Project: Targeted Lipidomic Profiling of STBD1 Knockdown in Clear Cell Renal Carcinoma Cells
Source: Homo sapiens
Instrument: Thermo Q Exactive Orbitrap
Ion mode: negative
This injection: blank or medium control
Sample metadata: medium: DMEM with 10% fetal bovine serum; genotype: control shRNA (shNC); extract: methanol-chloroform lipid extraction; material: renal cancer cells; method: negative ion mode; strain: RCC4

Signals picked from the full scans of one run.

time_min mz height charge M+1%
14.76 1013.7778 1.5e4 1 67
14.76 463.8964 1.0e4 - -
14.76 715.8482 9.6e3 - -
14.79 988.7777 1.2e4 - -
14.79 699.4979 1.0e4 - -
14.79 644.8522 9.7e3 - -
14.82 799.7537 8.8e4 - -
14.82 710.6675 4.2e4 - -
14.82 700.6384 4.0e4 - -
14.82 383.1900 1.1e4 - -
14.82 285.2438 9.6e3 - -
14.85 275.1139 1.2e4 - -
14.85 1013.7266 1.0e4 - -
14.87 944.7331 4.1e4 1 87
14.87 281.8540 9.6e3 - -
14.90 856.6806 7.3e4 1 66
14.90 924.6681 2.7e4 - -
14.90 918.7176 2.0e4 1 65
14.90 569.8472 1.2e4 - -
14.90 910.7760 1.2e4 - -
14.90 328.9041 1.1e4 - -
14.90 209.0818 1.1e4 - -
14.93 739.6579 1.1e5 - -
14.93 836.6447 7.9e4 - -
14.93 784.7041 2.7e4 - -
14.93 307.8520 1.3e4 - -
14.96 474.3100 1.4e4 - -
14.96 710.8251 1.3e4 - -
14.96 240.8708 1.0e4 - -
14.98 970.7481 1.1e4 - -
14.98 711.8386 1.1e4 - -
14.98 928.8356 1.1e4 - -
14.98 700.7967 1.0e4 - -
15.01 325.9067 1.1e4 - -
15.01 596.8404 1.0e4 - -
15.04 501.8610 1.6e4 - -
15.04 328.1690 1.2e4 - -
15.04 395.9089 1.1e4 - -
15.04 299.1867 1.0e4 - -
15.04 331.1769 1.0e4 - -
15.06 230.9557 1.0e4 - -
15.09 982.7852 2.7e4 - -
15.09 1008.8010 1.6e4 1 69
15.09 947.7714 1.5e4 - -
15.09 216.1321 9.7e3 - -
15.11 220.8772 1.1e4 - -
15.14 1371.9337 1.7e4 - -
15.17 724.6834 1.0e5 1 44
15.17 714.6546 1.0e5 1 41
15.17 741.6732 3.5e4 - -
15.17 1397.9491 2.0e4 1 100
15.17 785.7002 1.6e4 - -
15.17 844.8015 1.3e4 - -
15.17 766.7858 1.3e4 - -
15.17 632.8090 1.2e4 - -
15.17 254.7801 1.0e4 - -
15.20 652.8020 1.4e4 - -
15.20 368.2677 1.1e4 - -
15.23 1423.9652 3.0e4 1 102
15.23 763.5775 1.3e4 - -
15.23 303.1453 1.1e4 - -
15.23 655.8153 9.7e3 - -
15.25 340.9406 1.3e4 - -
15.25 1042.8149 1.2e4 - -
15.25 216.9337 1.2e4 - -
15.25 633.8221 1.1e4 - -
15.28 830.7622 1.0e4 - -
15.28 493.8529 9.5e3 - -
15.30 662.8310 1.8e4 - -
15.30 587.8283 1.5e4 - -
15.30 702.8772 1.1e4 - -
15.33 1450.9840 2.5e4 - -
15.33 645.7868 1.1e4 - -
15.33 832.7599 1.1e4 - -
15.33 335.8914 1.0e4 - -
15.33 908.7785 9.9e3 - -
15.36 426.8485 1.4e4 - -
15.39 220.8772 1.1e4 - -
15.39 277.1447 1.0e4 - -
15.41 501.8245 1.1e4 - -
15.44 298.2471 1.3e4 - -
15.44 684.7580 1.2e4 - -
15.47 1373.9481 1.6e4 1 135
15.47 325.2025 1.1e4 - -
15.47 383.8654 1.1e4 - -
15.47 206.0819 9.6e3 - -
15.49 1399.9650 8.4e4 1 73
15.49 946.7487 1.8e4 - -
15.49 307.8519 1.5e4 - -
15.49 232.9147 1.2e4 - -
15.49 250.1447 1.1e4 - -
15.49 230.9558 9.7e3 - -
15.52 1421.9467 2.5e4 1 79
15.52 225.0768 1.1e4 - -
15.52 601.5343 9.8e3 - -
15.55 1447.9633 5.5e4 1 104
15.55 802.4853 1.1e4 - -
15.55 328.9040 1.0e4 - -
15.55 741.4697 1.0e4 - -
15.55 972.7635 1.0e4 - -
15.58 715.4536 1.7e4 - -
15.58 1541.9623 1.4e4 1 131
15.58 554.1171 1.2e4 - -
15.60 1451.9968 9.9e4 1 87
15.60 1473.9796 3.4e4 1 94
15.60 632.8093 1.2e4 - -
15.63 529.8693 1.2e4 - -
15.63 217.1079 9.9e3 - -
15.63 519.8403 9.5e3 - -
15.65 834.7990 1.2e4 - -
15.65 392.8567 1.1e4 - -
15.68 1413.9800 2.4e4 1 90
15.68 497.8477 1.4e4 - -
15.71 315.8337 3.3e4 - -
15.71 1439.9969 2.8e4 1 98
15.74 830.7628 1.4e4 - -
15.76 438.8745 1.3e4 - -
15.76 207.1023 1.1e4 - -
15.76 297.8231 1.0e4 - -
15.79 209.0817 1.8e4 - -
15.79 263.8896 9.9e3 - -
15.82 1449.9787 8.1e4 1 81
15.82 1401.9819 6.7e4 1 80
15.82 1423.9617 3.2e4 1 66
15.82 1517.9675 2.4e4 1 104
15.82 216.7803 2.0e4 - -
15.82 1375.9649 1.8e4 1 69
15.82 307.8980 1.3e4 - -
15.84 805.6243 5.9e4 1 51
15.84 795.5951 2.7e4 1 62
15.84 1585.9524 2.1e4 - -
15.84 1507.9343 1.6e4 1 89
15.84 271.1555 1.2e4 - -
15.84 352.9109 1.2e4 - -
15.84 497.1389 1.1e4 - -
15.84 329.2333 1.0e4 - -
15.87 1475.9946 8.0e4 1 85
15.87 1544.9846 2.6e4 1 50
15.87 325.8625 2.2e4 - -
15.87 253.1809 1.2e4 - -
15.90 208.0976 1.5e4 - -
15.90 1533.9505 1.2e4 1 105
15.90 239.0925 1.1e4 - -
15.90 343.2493 1.1e4 - -
15.92 1480.0261 3.6e4 1 83
15.92 562.1493 1.9e4 - -
15.92 351.1347 1.5e4 - -
15.92 488.8854 1.3e4 - -
15.92 207.0661 1.2e4 - -
15.95 1092.9032 4.1e4 1 61
15.95 1082.8729 2.1e4 - -
15.95 850.7845 1.8e4 - -
15.95 298.2472 1.2e4 - -
15.98 636.8284 5.2e4 - -
15.98 1442.0122 3.7e4 1 113
15.98 1415.9964 1.9e4 - -
15.98 1464.9979 1.1e4 - -
16.00 595.8597 2.5e4 - -
16.00 431.2596 1.9e4 - -
16.00 832.7583 1.3e4 - -
16.00 438.8742 1.1e4 - -
16.00 255.9220 1.1e4 - -
16.03 840.7902 1.9e4 - -
16.03 720.7897 1.2e4 - -
16.03 299.1504 1.2e4 - -
16.03 222.8419 1.0e4 - -
16.06 633.8227 1.3e4 - -
16.06 443.3015 1.2e4 - -
16.06 309.1714 1.1e4 - -
16.06 299.0024 1.1e4 - -
16.06 630.8120 1.1e4 - -
16.06 240.8707 1.0e4 - -
16.08 1430.0111 1.0e5 1 72
16.08 1425.9780 6.5e4 1 69
16.08 1452.9959 3.7e4 - -
16.08 317.8307 2.6e4 - -
16.08 552.1208 1.4e4 - -
16.08 219.8784 1.4e4 - -
16.08 212.9106 1.3e4 - -
16.08 1536.9726 1.2e4 - -
16.08 307.9227 1.0e4 - -
16.11 1478.0089 5.6e4 1 93
16.11 1545.9974 2.4e4 1 66
16.11 1377.9803 2.3e4 1 98
16.11 517.8429 1.8e4 - -
16.11 780.7449 1.8e4 - -
16.11 263.8896 1.3e4 - -
16.11 1519.9739 1.2e4 - -
16.11 267.1240 1.0e4 - -
16.11 516.8258 1.0e4 - -
16.14 331.1768 1.9e4 - -
16.14 297.8233 1.0e4 - -
16.16 289.1296 1.4e4 - -
16.16 587.8280 1.1e4 - -
16.16 463.8962 1.1e4 - -
16.16 652.8018 9.8e3 - -
16.19 426.8484 1.4e4 - -
16.19 811.4727 1.3e4 - -
16.19 251.0924 1.3e4 - -
16.19 860.8489 1.2e4 - -
